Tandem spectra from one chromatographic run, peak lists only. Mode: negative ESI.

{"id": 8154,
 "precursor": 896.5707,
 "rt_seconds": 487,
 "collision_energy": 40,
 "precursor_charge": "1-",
 "mz_values": [300.9918, 372.6870, 652.5182, 520.3523, 276.0938, 74.9965, 299.8490, 87.9295, 65.0985],
 "intensity_values": [100, 30, 29, 27, 26, 26, 26, 25, 24]}

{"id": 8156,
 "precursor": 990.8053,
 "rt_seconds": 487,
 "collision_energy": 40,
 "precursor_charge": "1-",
 "mz_values": [300.9921, 300.9303, 792.7862, 414.7505, 149.0559, 710.7398, 114.8901],
 "intensity_values": [100, 29, 27, 24, 20, 19, 18]}

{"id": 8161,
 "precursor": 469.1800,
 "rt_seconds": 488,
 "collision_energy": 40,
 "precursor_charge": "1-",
 "mz_values": [333.2049, 215.8488, 112.9847, 265.1473, 401.1951, 300.9826, 96.9598, 333.1390, 248.9625, 355.1815],
 "intensity_values": [100, 49, 30, 28, 11, 10, 9, 9, 8, 7]}

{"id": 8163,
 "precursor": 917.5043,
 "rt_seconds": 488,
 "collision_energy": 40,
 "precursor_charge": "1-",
 "mz_values": [300.9796, 709.8916, 870.8848, 189.0212, 537.7695],
 "intensity_values": [100, 23, 15, 15, 15]}

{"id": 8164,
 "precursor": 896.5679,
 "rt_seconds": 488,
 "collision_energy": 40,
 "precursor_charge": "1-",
 "mz_values": [213.8035, 300.9737, 301.0131, 155.1071, 572.3060, 352.8280],
 "intensity_values": [100, 16, 9, 7, 6, 6]}

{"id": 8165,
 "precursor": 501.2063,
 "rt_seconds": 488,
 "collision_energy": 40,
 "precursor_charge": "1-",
 "mz_values": [300.9796, 112.9856, 297.2480, 365.2322, 296.8894, 238.2729, 160.9755, 73.9809],
 "intensity_values": [100, 65, 50, 31, 16, 15, 15, 14]}

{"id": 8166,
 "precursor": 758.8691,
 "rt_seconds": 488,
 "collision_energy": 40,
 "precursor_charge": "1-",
 "mz_values": [300.9944, 158.9748, 372.1062, 102.0780, 291.9571],
 "intensity_values": [100, 25, 20, 19, 18]}

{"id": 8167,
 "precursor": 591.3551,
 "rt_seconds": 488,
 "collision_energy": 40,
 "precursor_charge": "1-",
 "mz_values": [112.9844, 300.9915, 248.9633, 250.9677, 114.9893, 180.9738, 316.9515, 318.9535, 182.9775, 213.2544],
 "intensity_values": [100, 42, 34, 32, 27, 23, 20, 18, 17, 14]}

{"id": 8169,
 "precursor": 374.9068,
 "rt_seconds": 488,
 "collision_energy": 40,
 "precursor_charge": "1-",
 "mz_values": [333.3168, 102.9557, 81.0333, 122.0363, 301.0115, 300.9674, 331.3412, 238.9342, 112.9851],
 "intensity_values": [100, 53, 27, 20, 17, 15, 14, 12, 8]}

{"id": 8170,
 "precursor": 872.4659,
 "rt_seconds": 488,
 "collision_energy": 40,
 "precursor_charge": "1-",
 "mz_values": [214.5798, 300.9866, 62.4122, 197.9973, 92.6816, 210.2604, 155.4108, 106.3174, 112.2581, 86.5196],
 "intensity_values": [100, 26, 11, 8, 8, 8, 8, 7, 7, 6]}

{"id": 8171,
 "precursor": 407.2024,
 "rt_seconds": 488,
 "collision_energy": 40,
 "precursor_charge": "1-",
 "mz_values": [271.2278, 339.2153, 217.9897, 112.9860, 300.9753, 301.0089, 386.9983, 136.0602, 366.9936],
 "intensity_values": [100, 100, 80, 68, 24, 20, 19, 11, 10]}

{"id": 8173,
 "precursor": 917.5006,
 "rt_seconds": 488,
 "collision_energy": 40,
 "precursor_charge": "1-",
 "mz_values": [214.9886, 214.9633, 300.9699, 301.0063, 790.0472, 196.0058, 872.7869, 79.0779, 203.1426, 912.0311],
 "intensity_values": [100, 27, 21, 21, 12, 11, 11, 10, 10, 10]}

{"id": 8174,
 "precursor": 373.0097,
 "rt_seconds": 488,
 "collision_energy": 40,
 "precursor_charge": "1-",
 "mz_values": [213.9892, 174.9552, 304.9152, 146.9605, 357.0197, 301.0096, 300.9677, 332.9998, 352.9948, 225.0088],
 "intensity_values": [100, 63, 57, 47, 21, 17, 15, 13, 12, 11]}

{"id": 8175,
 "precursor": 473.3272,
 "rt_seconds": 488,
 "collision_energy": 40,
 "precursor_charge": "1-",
 "mz_values": [300.9884, 473.3290, 78.9580, 187.8108, 212.7697, 208.2488],
 "intensity_values": [100, 25, 19, 19, 18, 17]}

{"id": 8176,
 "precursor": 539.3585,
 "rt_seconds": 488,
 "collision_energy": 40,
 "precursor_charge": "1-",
 "mz_values": [539.3640, 125.0970, 301.0062, 150.9135, 379.1479, 390.1052, 101.0485, 337.3170, 106.9999],
 "intensity_values": [100, 69, 68, 41, 34, 33, 33, 32, 31]}

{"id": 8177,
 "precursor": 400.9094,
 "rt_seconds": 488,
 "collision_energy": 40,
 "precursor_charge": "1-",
 "mz_values": [333.2048, 213.8003, 300.9967, 112.9846, 355.1843, 213.7747, 265.1514, 96.9595, 267.9904, 265.2202],
 "intensity_values": [100, 69, 25, 25, 19, 18, 16, 7, 7, 6]}

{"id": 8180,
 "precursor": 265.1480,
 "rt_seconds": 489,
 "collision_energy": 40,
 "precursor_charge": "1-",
 "mz_values": [265.1480, 96.9590, 112.9846, 216.9888, 244.9815],
 "intensity_values": [100, 75, 1, 1, 1]}

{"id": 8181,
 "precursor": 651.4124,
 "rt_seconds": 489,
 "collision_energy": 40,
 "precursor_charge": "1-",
 "mz_values": [300.9716, 301.0146, 174.9577, 242.9462, 420.1153, 133.1395, 222.8535, 371.8646, 60.9954],
 "intensity_values": [100, 69, 58, 28, 23, 21, 20, 20, 18]}

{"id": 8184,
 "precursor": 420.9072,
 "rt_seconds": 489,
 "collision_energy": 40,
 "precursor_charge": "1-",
 "mz_values": [375.3265, 148.9561, 300.9885, 284.9308, 216.9463, 120.9620, 174.9565, 285.2470, 112.9861, 380.9848],
 "intensity_values": [100, 96, 50, 42, 35, 29, 17, 11, 10, 10]}

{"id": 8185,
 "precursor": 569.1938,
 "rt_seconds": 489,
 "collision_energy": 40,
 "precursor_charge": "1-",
 "mz_values": [112.9846, 365.2346, 297.2468, 301.0024, 136.1794, 86.1233],
 "intensity_values": [100, 46, 37, 35, 20, 19]}

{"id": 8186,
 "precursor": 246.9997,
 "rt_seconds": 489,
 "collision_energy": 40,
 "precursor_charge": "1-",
 "mz_values": [247.0007, 110.9745, 178.9477, 226.9927, 178.9945, 150.9531, 206.9902, 199.0015, 110.9665, 178.9653],
 "intensity_values": [100, 91, 54, 49, 46, 43, 32, 24, 13, 10]}

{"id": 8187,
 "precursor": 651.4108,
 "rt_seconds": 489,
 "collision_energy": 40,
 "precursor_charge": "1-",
 "mz_values": [174.9568, 146.9612, 300.9774, 301.0096, 275.2719, 496.5600, 174.9398],
 "intensity_values": [100, 74, 68, 68, 45, 43, 39]}

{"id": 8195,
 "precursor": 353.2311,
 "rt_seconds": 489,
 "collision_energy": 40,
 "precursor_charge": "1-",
 "mz_values": [285.2433, 148.9569, 216.9445, 96.9590, 301.0038, 120.9622, 285.2101, 312.9928, 239.2408, 264.9920],
 "intensity_values": [100, 41, 21, 16, 14, 13, 9, 5, 4, 4]}

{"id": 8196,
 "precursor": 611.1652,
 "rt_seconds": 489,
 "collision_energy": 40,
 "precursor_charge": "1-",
 "mz_values": [300.9932, 112.9852, 305.7226, 556.7835, 316.6738],
 "intensity_values": [100, 32, 13, 12, 12]}

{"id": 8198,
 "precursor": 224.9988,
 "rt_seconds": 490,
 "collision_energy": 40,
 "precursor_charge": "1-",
 "mz_values": [208.9757, 89.0233, 204.9897, 157.0128, 215.7518, 176.9981, 74.9900, 150.9892, 205.0110, 184.9862],
 "intensity_values": [100, 31, 25, 13, 8, 8, 7, 7, 5, 5]}

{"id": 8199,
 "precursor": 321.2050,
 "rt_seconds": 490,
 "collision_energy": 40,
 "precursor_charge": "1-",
 "mz_values": [321.2057, 300.9921, 253.2214, 174.9566, 252.9905, 280.9842, 233.0064, 120.1053, 134.9442],
 "intensity_values": [100, 21, 16, 7, 6, 5, 4, 3, 3]}

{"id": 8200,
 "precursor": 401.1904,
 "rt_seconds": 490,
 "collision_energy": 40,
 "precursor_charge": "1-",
 "mz_values": [355.1803, 333.2047, 112.9860, 265.1526, 353.1703, 340.9883, 301.0017, 323.1600, 380.9970, 96.9598],
 "intensity_values": [100, 68, 25, 17, 12, 8, 8, 7, 7, 7]}

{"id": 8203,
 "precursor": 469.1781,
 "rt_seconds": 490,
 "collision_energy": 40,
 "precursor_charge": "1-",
 "mz_values": [355.1811, 300.9944, 333.2054, 112.9843, 265.1507, 401.1916, 174.9570, 146.9617, 96.9598, 469.1744],
 "intensity_values": [100, 57, 54, 48, 31, 29, 20, 17, 17, 12]}

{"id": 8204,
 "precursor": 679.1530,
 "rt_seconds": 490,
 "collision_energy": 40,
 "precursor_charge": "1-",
 "mz_values": [300.9850, 62.4963, 62.4995, 259.4034, 71.5512, 328.5937, 158.7660, 54.9059, 77.9851],
 "intensity_values": [100, 26, 24, 15, 14, 14, 14, 12, 12]}

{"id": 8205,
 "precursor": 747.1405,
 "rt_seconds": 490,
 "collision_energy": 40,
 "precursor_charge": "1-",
 "mz_values": [300.9782, 221.1220, 301.0190, 119.0113, 90.8825, 242.8887, 210.9674],
 "intensity_values": [100, 79, 45, 24, 21, 21, 21]}

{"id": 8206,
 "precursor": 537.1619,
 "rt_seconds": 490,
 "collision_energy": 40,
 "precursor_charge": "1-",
 "mz_values": [355.1800, 112.9843, 301.0067, 174.9574, 401.1928, 333.2090, 146.9610, 265.1494, 423.1756, 248.9625],
 "intensity_values": [100, 75, 67, 55, 52, 43, 32, 31, 29, 25]}

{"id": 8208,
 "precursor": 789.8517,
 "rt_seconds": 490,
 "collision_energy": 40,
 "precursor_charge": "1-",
 "mz_values": [215.8016, 300.9988, 342.9266, 157.1567, 715.3199, 679.4520, 347.0135, 623.1475, 215.8423, 781.0118],
 "intensity_values": [100, 35, 12, 12, 12, 11, 11, 11, 11, 10]}

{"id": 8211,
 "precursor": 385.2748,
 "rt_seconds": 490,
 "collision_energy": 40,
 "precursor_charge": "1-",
 "mz_values": [112.9844, 180.9724, 248.9602, 214.8226, 112.9615],
 "intensity_values": [100, 15, 15, 1, 1]}

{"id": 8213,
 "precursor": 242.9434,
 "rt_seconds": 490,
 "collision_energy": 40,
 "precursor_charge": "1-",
 "mz_values": [174.9555, 146.9603, 118.9652, 160.9763, 216.2174, 174.9918, 216.1907],
 "intensity_values": [100, 69, 14, 2, 2, 1, 1]}

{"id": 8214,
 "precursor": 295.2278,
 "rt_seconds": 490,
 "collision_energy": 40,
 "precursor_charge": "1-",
 "mz_values": [295.2277, 158.9778, 130.9826, 114.9876, 226.9667, 277.2213, 251.2053, 274.9976, 141.1294, 155.1447],
 "intensity_values": [100, 20, 11, 3, 3, 3, 2, 2, 1, 1]}

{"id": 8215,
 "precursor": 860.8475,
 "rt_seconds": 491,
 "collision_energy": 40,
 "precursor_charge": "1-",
 "mz_values": [300.9992, 374.7094, 169.9665, 477.9522],
 "intensity_values": [100, 28, 27, 24]}

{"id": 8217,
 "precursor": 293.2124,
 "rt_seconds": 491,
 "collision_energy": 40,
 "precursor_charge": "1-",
 "mz_values": [96.9590, 89.0233, 157.0113, 249.2252, 291.1969, 252.9912, 273.0002, 244.9866, 112.9854, 236.1087],
 "intensity_values": [100, 68, 43, 12, 11, 11, 11, 9, 8, 8]}

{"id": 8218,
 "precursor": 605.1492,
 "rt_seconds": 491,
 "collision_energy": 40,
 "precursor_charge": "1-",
 "mz_values": [213.3721, 213.3461, 300.9774, 62.4590, 253.6103, 115.3575, 136.9218, 111.9816],
 "intensity_values": [100, 86, 41, 25, 10, 10, 8, 8]}

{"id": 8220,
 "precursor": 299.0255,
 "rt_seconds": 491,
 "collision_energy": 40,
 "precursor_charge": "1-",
 "mz_values": [299.0282, 282.9959, 237.2225, 278.9908, 281.2152, 150.9895, 238.9956, 280.2393, 266.9662, 259.0035],
 "intensity_values": [100, 52, 44, 30, 22, 20, 18, 16, 15, 10]}

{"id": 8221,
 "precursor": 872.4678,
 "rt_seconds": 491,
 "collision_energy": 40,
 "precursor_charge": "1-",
 "mz_values": [300.9932, 642.3528, 820.3643, 127.8280, 151.1669, 267.0509],
 "intensity_values": [100, 20, 20, 18, 17, 16]}

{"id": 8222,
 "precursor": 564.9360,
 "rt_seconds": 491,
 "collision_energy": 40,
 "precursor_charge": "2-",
 "mz_values": [213.4796, 213.4409, 271.2326, 157.0132, 279.2385, 504.3164, 221.6606, 89.0239, 112.9853, 292.9891],
 "intensity_values": [100, 83, 74, 72, 48, 45, 43, 34, 30, 29]}

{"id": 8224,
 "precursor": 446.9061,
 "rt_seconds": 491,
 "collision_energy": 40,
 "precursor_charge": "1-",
 "mz_values": [174.9552, 242.9432, 146.9601, 310.9312, 215.8979, 225.0075, 118.9665, 174.9306, 215.9238, 242.9180],
 "intensity_values": [100, 49, 45, 7, 6, 5, 3, 2, 2, 2]}

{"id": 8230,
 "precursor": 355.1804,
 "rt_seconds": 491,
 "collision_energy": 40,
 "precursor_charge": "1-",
 "mz_values": [355.1804, 214.0264, 353.1646, 325.1706, 300.9888, 323.1603, 321.1443, 327.1902, 218.9856, 334.9936],
 "intensity_values": [100, 36, 16, 13, 9, 7, 6, 5, 5, 4]}

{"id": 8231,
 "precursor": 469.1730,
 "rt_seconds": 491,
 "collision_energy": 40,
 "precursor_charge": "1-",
 "mz_values": [355.1811, 112.9845, 174.9578, 401.1912, 300.9892, 265.1517, 146.9618, 333.2085, 248.9620, 469.1691],
 "intensity_values": [100, 45, 33, 30, 30, 27, 26, 22, 10, 10]}

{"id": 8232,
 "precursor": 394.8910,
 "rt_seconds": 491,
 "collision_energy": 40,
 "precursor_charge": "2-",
 "mz_values": [146.9376, 190.9275, 102.9476, 300.9701, 301.0134, 258.9175, 62.5174, 174.9572, 78.9581, 709.2704],
 "intensity_values": [100, 88, 66, 26, 25, 18, 14, 14, 12, 10]}

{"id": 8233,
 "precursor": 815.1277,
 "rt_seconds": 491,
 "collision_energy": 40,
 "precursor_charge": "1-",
 "mz_values": [300.9847, 187.0698, 248.8450, 417.1351, 205.0502],
 "intensity_values": [100, 34, 31, 30, 26]}

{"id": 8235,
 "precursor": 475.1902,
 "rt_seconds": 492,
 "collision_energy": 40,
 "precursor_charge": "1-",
 "mz_values": [339.2153, 271.2279, 112.9846, 215.9750, 300.9964, 216.0010, 180.9743, 225.2240, 99.9261],
 "intensity_values": [100, 93, 84, 25, 12, 11, 6, 4, 4]}

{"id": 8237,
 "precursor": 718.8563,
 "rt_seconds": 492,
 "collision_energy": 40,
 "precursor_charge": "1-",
 "mz_values": [214.2388, 300.9899, 546.5441, 95.9817, 84.0120, 76.9185, 74.1054],
 "intensity_values": [100, 31, 6, 6, 6, 6, 5]}

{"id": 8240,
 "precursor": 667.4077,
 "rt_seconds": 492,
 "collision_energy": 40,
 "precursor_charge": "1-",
 "mz_values": [300.9857, 587.6827, 440.4688, 236.0801],
 "intensity_values": [100, 17, 16, 16]}

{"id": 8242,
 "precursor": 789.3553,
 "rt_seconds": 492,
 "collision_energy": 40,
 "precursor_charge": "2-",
 "mz_values": [301.0027, 711.1096, 710.9884, 300.9610, 206.9987, 210.6786],
 "intensity_values": [100, 30, 21, 20, 14, 13]}

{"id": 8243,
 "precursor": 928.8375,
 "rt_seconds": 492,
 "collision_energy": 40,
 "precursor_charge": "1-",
 "mz_values": [300.9688, 301.0112, 711.4321, 263.9247, 70.0664],
 "intensity_values": [100, 90, 65, 29, 29]}

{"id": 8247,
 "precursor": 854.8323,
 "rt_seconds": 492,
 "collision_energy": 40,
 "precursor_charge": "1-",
 "mz_values": [215.9050, 300.9855, 443.5378, 590.2966, 491.3020, 229.7657, 126.1404],
 "intensity_values": [100, 30, 12, 10, 9, 9, 9]}

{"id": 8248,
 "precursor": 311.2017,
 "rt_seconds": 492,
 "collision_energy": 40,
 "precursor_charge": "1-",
 "mz_values": [149.0962, 311.2012, 174.9553, 146.9602, 118.9653, 242.9436, 183.0117, 300.9940, 249.2222, 243.1961],
 "intensity_values": [100, 84, 51, 27, 4, 4, 3, 3, 3, 2]}

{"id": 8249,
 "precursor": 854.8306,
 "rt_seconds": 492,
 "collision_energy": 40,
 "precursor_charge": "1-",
 "mz_values": [301.0045, 677.5037, 555.2767, 213.1190, 309.8551],
 "intensity_values": [100, 86, 83, 72, 69]}

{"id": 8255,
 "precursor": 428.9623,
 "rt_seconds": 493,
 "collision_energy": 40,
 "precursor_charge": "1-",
 "mz_values": [89.0232, 157.0106, 301.0113, 300.9628, 112.9854, 345.9690, 409.0063, 342.7578, 376.0115, 64.9219],
 "intensity_values": [100, 100, 27, 25, 22, 20, 19, 18, 17, 16]}

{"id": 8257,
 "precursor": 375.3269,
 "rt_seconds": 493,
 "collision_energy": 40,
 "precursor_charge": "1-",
 "mz_values": [375.3271, 333.3167, 81.0334, 102.9557, 331.3368, 300.9776, 122.0373],
 "intensity_values": [100, 6, 2, 1, 1, 1, 1]}

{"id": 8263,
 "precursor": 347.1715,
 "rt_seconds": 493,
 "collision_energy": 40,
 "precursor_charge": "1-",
 "mz_values": [300.9941, 279.1670, 306.9832, 240.9911, 326.9898, 96.9596, 301.1692, 75.0083, 278.9876, 107.9718],
 "intensity_values": [100, 36, 22, 21, 20, 16, 16, 15, 14, 11]}

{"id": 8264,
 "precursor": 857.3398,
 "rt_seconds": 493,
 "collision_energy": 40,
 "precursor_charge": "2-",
 "mz_values": [301.0125, 300.9686, 711.3798, 194.4469, 219.7438, 1682.1881, 911.7153, 497.6679, 292.1744, 421.2532],
 "intensity_values": [100, 79, 60, 34, 34, 33, 33, 33, 33, 32]}

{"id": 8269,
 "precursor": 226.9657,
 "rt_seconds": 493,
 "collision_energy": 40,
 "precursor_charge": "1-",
 "mz_values": [158.9779, 130.9827, 216.0112, 114.9876, 102.9879, 206.9899, 142.9935, 210.9764, 178.9942, 86.9935],
 "intensity_values": [100, 82, 19, 19, 12, 9, 9, 9, 8, 8]}

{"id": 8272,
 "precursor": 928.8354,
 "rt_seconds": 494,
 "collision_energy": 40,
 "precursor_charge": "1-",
 "mz_values": [216.0904, 300.9876, 346.6893, 149.9524, 85.0276, 252.8263],
 "intensity_values": [100, 26, 10, 9, 9, 9]}

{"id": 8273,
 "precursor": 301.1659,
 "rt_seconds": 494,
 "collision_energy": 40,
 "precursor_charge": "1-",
 "mz_values": [301.1661, 217.0716, 164.9265, 285.1351, 136.9312, 240.9932, 261.0000, 280.9841, 252.9901, 146.9616],
 "intensity_values": [100, 57, 55, 25, 21, 13, 12, 8, 7, 7]}

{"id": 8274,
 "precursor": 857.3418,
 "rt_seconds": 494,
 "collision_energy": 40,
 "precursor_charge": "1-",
 "mz_values": [213.8168, 300.9827, 213.7943, 146.8838, 126.9934, 184.1387],
 "intensity_values": [100, 22, 6, 5, 5, 5]}

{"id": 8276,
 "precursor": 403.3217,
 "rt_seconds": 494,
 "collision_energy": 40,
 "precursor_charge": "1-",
 "mz_values": [214.1922, 375.3277, 403.3222, 214.2182, 301.0056, 300.9661, 115.9203, 333.3192, 130.9445, 266.9887],
 "intensity_values": [100, 99, 91, 52, 22, 18, 14, 13, 13, 12]}

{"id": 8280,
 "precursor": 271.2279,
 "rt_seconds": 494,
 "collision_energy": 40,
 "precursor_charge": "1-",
 "mz_values": [271.2279, 225.2221, 155.1435, 99.0803, 269.2123, 253.2205, 169.1611, 235.2078],
 "intensity_values": [100, 5, 4, 3, 1, 1, 1, 1]}

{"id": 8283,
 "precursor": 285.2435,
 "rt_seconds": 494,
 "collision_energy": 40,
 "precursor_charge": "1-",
 "mz_values": [285.2434, 148.9564, 215.9112, 120.9611, 264.9885, 216.9915, 244.9876, 216.9456, 267.2375, 178.9934],
 "intensity_values": [100, 10, 6, 3, 3, 3, 3, 2, 2, 2]}

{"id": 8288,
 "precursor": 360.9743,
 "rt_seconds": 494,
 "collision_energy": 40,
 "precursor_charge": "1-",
 "mz_values": [157.0109, 89.0232, 215.1140, 300.9928, 293.1831, 112.9855, 225.0011, 321.0014, 215.1500, 340.9934],
 "intensity_values": [100, 92, 33, 32, 26, 23, 20, 19, 16, 15]}

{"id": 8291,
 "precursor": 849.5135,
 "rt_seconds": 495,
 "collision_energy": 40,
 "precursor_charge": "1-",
 "mz_values": [217.2605, 217.2334, 271.2308, 78.9584, 301.0050, 279.2351, 449.0612, 91.0119],
 "intensity_values": [100, 76, 40, 38, 35, 34, 21, 20]}

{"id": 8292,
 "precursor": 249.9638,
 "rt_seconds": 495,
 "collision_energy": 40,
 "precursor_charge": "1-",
 "mz_values": [112.9845, 113.9879, 181.9784, 65.0094],
 "intensity_values": [100, 83, 4, 3]}

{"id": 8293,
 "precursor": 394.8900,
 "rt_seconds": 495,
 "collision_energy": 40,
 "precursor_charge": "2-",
 "mz_values": [300.9874, 190.9283, 146.9379, 102.9479, 78.9579, 62.5465, 709.8085, 174.9570, 258.9186, 709.9345],
 "intensity_values": [100, 93, 89, 55, 54, 26, 25, 24, 21, 18]}

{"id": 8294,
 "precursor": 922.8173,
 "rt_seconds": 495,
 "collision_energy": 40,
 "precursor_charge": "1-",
 "mz_values": [301.0021, 547.9141, 533.1694, 693.5526, 480.9796, 152.0844],
 "intensity_values": [100, 36, 32, 32, 32, 27]}

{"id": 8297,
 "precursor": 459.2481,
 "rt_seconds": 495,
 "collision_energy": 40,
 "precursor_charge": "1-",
 "mz_values": [391.2606, 300.9751, 301.0170, 114.0199, 373.2575, 317.2914, 196.0607, 144.9860, 58.0292, 108.9068],
 "intensity_values": [100, 67, 28, 27, 23, 20, 18, 18, 16, 15]}

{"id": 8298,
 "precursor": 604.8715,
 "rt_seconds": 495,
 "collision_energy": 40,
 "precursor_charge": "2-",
 "mz_values": [214.3524, 214.3267, 300.9811, 306.3471, 1107.1121, 562.0542, 176.7501, 168.0201, 106.6286, 106.7002],
 "intensity_values": [100, 37, 35, 10, 10, 10, 9, 9, 9, 9]}

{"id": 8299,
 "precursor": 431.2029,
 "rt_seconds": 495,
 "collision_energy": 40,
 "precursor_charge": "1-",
 "mz_values": [158.9778, 226.9658, 130.9827, 152.9951, 112.9856, 295.2330, 363.2207, 78.9584, 294.9553, 114.9888],
 "intensity_values": [100, 62, 60, 49, 26, 24, 23, 19, 19, 18]}

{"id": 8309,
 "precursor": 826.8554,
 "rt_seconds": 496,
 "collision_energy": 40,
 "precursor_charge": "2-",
 "mz_values": [214.8766, 279.2319, 301.0003, 766.5382, 300.9678, 148.6685, 137.2455],
 "intensity_values": [100, 21, 20, 14, 8, 7, 7]}

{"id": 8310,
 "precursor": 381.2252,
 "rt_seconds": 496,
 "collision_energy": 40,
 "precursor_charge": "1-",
 "mz_values": [214.8659, 146.9619, 174.9578, 300.9929, 176.9614, 340.9901, 321.0022, 244.9498, 313.2427, 214.8314],
 "intensity_values": [100, 91, 86, 82, 65, 57, 45, 38, 34, 32]}

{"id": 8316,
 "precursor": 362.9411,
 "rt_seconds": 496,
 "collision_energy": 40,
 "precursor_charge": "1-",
 "mz_values": [158.9778, 295.2281, 130.9827, 226.9658, 317.2094, 114.9876, 300.9696, 301.0135, 302.9897, 86.9929],
 "intensity_values": [100, 69, 51, 43, 30, 20, 10, 9, 6, 5]}

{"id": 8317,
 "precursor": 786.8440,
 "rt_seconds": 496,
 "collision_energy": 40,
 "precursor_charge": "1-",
 "mz_values": [300.9784, 301.0141, 523.7578, 299.1650, 204.1179, 227.1855, 743.5103],
 "intensity_values": [100, 85, 47, 45, 44, 43, 42]}

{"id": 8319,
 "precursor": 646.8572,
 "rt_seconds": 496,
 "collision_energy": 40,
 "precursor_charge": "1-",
 "mz_values": [300.9955, 377.0930, 597.0792, 504.0348, 57.0568],
 "intensity_values": [100, 11, 11, 10, 8]}

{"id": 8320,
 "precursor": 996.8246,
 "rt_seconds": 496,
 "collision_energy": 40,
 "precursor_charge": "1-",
 "mz_values": [216.2503, 300.9762, 301.0103, 819.6540, 693.2227, 741.5130, 321.9247],
 "intensity_values": [100, 25, 16, 13, 12, 11, 11]}

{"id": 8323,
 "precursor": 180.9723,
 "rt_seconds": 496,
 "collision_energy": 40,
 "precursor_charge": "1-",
 "mz_values": [112.9845, 101.0232, 71.0132, 166.0286, 59.0131, 89.0242, 68.9952],
 "intensity_values": [100, 2, 2, 1, 1, 1, 1]}

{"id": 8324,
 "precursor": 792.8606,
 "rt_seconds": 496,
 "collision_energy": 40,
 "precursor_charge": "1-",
 "mz_values": [300.9934, 335.9929, 320.9875, 331.1693, 132.9643, 131.9378],
 "intensity_values": [100, 54, 52, 47, 44, 42]}

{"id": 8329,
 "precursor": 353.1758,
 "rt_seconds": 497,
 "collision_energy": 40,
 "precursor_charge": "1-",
 "mz_values": [285.2438, 148.9567, 180.0422, 216.9440, 284.1068, 120.9608, 96.9596, 300.9939, 284.9351, 179.0360],
 "intensity_values": [100, 45, 34, 20, 17, 13, 10, 10, 6, 6]}

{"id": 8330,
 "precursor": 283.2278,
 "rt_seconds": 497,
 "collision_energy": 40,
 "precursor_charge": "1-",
 "mz_values": [283.2315, 216.9917, 262.9934, 234.9998, 166.9925, 214.9945, 254.9897, 194.9892, 242.9881, 222.9827],
 "intensity_values": [100, 20, 10, 9, 9, 9, 8, 8, 8, 7]}

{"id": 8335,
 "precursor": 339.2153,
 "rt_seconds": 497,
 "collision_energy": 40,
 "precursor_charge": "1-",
 "mz_values": [271.2281, 339.2172, 213.9775, 59.0126, 297.2433, 214.0036, 278.9907, 301.0090, 225.2248, 183.0138],
 "intensity_values": [100, 53, 25, 24, 11, 8, 8, 7, 6, 5]}

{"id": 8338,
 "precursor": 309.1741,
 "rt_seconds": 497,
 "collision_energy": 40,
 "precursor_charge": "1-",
 "mz_values": [309.1742, 104.9527, 96.9590, 213.8318, 213.8580, 300.9924, 110.9748, 288.9959, 268.9890, 240.9356],
 "intensity_values": [100, 45, 43, 16, 12, 9, 8, 8, 6, 5]}

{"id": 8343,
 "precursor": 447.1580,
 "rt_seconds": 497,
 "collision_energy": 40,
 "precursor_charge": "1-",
 "mz_values": [174.9554, 242.9435, 146.9603, 310.9314, 214.1926, 118.9652, 225.0075, 174.9304, 214.1553, 300.9948],
 "intensity_values": [100, 45, 44, 7, 4, 4, 4, 3, 1, 1]}

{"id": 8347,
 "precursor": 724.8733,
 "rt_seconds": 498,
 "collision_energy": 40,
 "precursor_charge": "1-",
 "mz_values": [301.0077, 300.9669, 112.9857, 710.0579, 431.9160, 175.1617, 63.0546],
 "intensity_values": [100, 37, 36, 34, 25, 21, 21]}

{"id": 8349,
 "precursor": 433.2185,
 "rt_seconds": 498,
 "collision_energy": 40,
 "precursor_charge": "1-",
 "mz_values": [297.2437, 365.2299, 112.9844, 300.9728, 152.9967, 160.9767, 284.9780, 301.0142, 279.2354, 413.0057],
 "intensity_values": [100, 95, 85, 22, 15, 12, 10, 10, 9, 7]}

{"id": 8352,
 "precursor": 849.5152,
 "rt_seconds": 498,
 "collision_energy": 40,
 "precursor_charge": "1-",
 "mz_values": [300.9892, 78.9588, 126.9653, 457.0425, 67.0835],
 "intensity_values": [100, 44, 39, 37, 28]}

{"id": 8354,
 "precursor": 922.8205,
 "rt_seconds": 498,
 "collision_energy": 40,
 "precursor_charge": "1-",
 "mz_values": [300.9908, 471.1684, 301.0522, 905.6708, 232.8217, 344.6548, 126.8585, 631.0398, 289.8195],
 "intensity_values": [100, 29, 29, 28, 24, 23, 23, 22, 22]}

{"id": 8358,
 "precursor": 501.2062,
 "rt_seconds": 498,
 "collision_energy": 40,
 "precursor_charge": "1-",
 "mz_values": [112.9844, 297.2435, 365.2307, 301.0010, 102.9564, 291.2006, 296.9963, 130.9954, 108.1115],
 "intensity_values": [100, 81, 75, 15, 9, 7, 7, 6, 5]}

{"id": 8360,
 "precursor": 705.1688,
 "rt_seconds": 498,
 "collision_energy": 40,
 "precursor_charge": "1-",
 "mz_values": [300.9832, 62.5231, 50.5245, 332.3903, 56.5274, 101.0931, 59.2967],
 "intensity_values": [100, 34, 15, 14, 13, 13, 12]}

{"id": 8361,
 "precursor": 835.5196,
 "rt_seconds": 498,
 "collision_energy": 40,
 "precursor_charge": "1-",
 "mz_values": [300.9792, 710.6935, 710.5602, 323.7712, 96.9160, 108.8653, 106.9178, 130.8784, 86.9228],
 "intensity_values": [100, 27, 19, 17, 15, 13, 12, 12, 12]}

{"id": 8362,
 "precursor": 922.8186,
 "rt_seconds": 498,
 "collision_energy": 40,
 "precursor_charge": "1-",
 "mz_values": [214.8352, 300.9904, 214.8107, 254.0362, 267.7698, 118.9417],
 "intensity_values": [100, 33, 21, 9, 8, 8]}

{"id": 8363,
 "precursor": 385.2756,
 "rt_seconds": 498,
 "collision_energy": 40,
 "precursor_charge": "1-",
 "mz_values": [112.9845, 180.9724, 248.9605, 301.0025, 385.2789],
 "intensity_values": [100, 16, 15, 1, 1]}

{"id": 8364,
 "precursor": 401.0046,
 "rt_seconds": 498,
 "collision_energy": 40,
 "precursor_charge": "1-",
 "mz_values": [112.9845, 300.9867, 265.1526, 355.1853, 340.9864, 381.0074, 248.9659, 328.1387, 333.2099, 254.2665],
 "intensity_values": [100, 73, 48, 43, 41, 25, 25, 20, 20, 19]}

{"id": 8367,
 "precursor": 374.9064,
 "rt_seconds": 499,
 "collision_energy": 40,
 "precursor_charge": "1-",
 "mz_values": [333.3166, 81.0335, 102.9555, 300.9703, 331.3384, 122.0375, 301.0141],
 "intensity_values": [100, 26, 22, 19, 17, 15, 15]}

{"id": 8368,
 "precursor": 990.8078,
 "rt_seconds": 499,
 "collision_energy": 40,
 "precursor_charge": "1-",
 "mz_values": [300.9938, 710.7267, 784.8024, 298.8356],
 "intensity_values": [100, 31, 18, 16]}

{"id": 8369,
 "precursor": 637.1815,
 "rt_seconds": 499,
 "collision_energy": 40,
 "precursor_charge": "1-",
 "mz_values": [112.9859, 301.0026, 468.3227, 62.9963, 365.2342, 326.8029, 382.7169, 248.9610, 287.9427, 336.7857],
 "intensity_values": [100, 89, 34, 32, 30, 30, 28, 28, 26, 25]}

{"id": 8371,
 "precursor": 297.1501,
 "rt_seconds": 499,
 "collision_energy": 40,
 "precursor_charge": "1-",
 "mz_values": [279.2329, 215.8051, 251.2375, 295.2288, 155.1065],
 "intensity_values": [100, 38, 33, 33, 28]}

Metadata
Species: Triticum aestivum
Acquired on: Thermo Q Exactive HF-X Orbitrap
Preparation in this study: Grains (100 mg) ground in liquid nitrogen, extracted with 80% methanol, diluted to 53% methanol. Hypersil Gold C18 column, 12-min gradient, Q Exactive HF-X, positive and negative polarity.
Extract: 80% methanol
Strain: Zhengmai 7698
Material: grain
Method: negative polarity, C18
This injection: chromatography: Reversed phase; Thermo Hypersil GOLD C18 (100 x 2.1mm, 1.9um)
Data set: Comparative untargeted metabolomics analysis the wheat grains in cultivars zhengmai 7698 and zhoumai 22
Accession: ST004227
